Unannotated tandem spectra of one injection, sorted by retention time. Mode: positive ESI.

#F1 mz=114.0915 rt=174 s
113.0327 140
113.9624 369
114.0914 999

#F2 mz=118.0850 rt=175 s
85.0272 211
91.0550 140
99.9483 245
118.0848 999

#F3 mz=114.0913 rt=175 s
114.0532 337
114.0923 999

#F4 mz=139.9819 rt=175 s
82.0258 401
88.0209 572
96.0793 470
98.9512 401
121.0427 675
139.9842 999

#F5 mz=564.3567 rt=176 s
133.0814 489
175.0973 489
176.9859 416
186.9255 496
236.9642 262
237.1325 328
266.1649 226
269.1016 394
276.1322 321
290.0793 306
318.9084 299
323.0970 292
329.8209 226
353.1559 299
367.2319 233
370.8293 299
381.0472 430
412.9988 255
424.9781 219
462.0164 262
504.3183 277
506.2890 328
541.0214 270
547.3308 737
548.3414 416
549.3346 357
561.8407 408
564.3572 999

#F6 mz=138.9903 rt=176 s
79.0200 530
84.9567 999
85.0253 106
102.9707 973
115.9917 203
116.9615 327
121.0668 460
138.9920 513

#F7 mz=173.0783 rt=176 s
113.9412 471
114.0898 421
128.1113 339
133.9317 355
155.1405 116
162.0043 264
173.0780 999

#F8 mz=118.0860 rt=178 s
118.0856 999

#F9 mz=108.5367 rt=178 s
78.0037 397
89.5099 360
97.5168 434
97.9354 453
98.5117 999
100.2746 199

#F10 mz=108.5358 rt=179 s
89.5023 385
90.3809 257
96.0091 459
98.4871 304
98.5109 999
98.5462 95
98.5739 54
98.6193 230
99.1115 115
104.6938 243

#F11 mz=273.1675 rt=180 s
85.1005 341
123.1206 287
202.1392 317
214.0679 329
219.1441 371
240.1297 239
254.9059 329
255.1821 287
271.1665 299
271.2189 275
273.1682 999

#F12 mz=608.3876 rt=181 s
131.0735 366
133.1024 323
175.0920 341
176.1168 311
266.9308 390
272.9766 207
283.1732 299
327.0108 171
337.1028 225
344.3980 475
385.1132 177
388.8910 274
412.7967 201
444.2188 292
498.5002 366
505.1400 171
517.0179 213
518.3386 122
548.3332 262
548.8593 146
549.2087 360
581.0147 250
581.9639 122
591.3464 329
592.3575 195
593.3713 213
605.3381 347
608.3817 999

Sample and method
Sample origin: Homo sapiens
Instrument: maXis
Extract: ethanol-water (1:1)
Material: skin swab
Method: C18 reverse phase, ESI positive, maXis
Clinical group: healthy
Dataset: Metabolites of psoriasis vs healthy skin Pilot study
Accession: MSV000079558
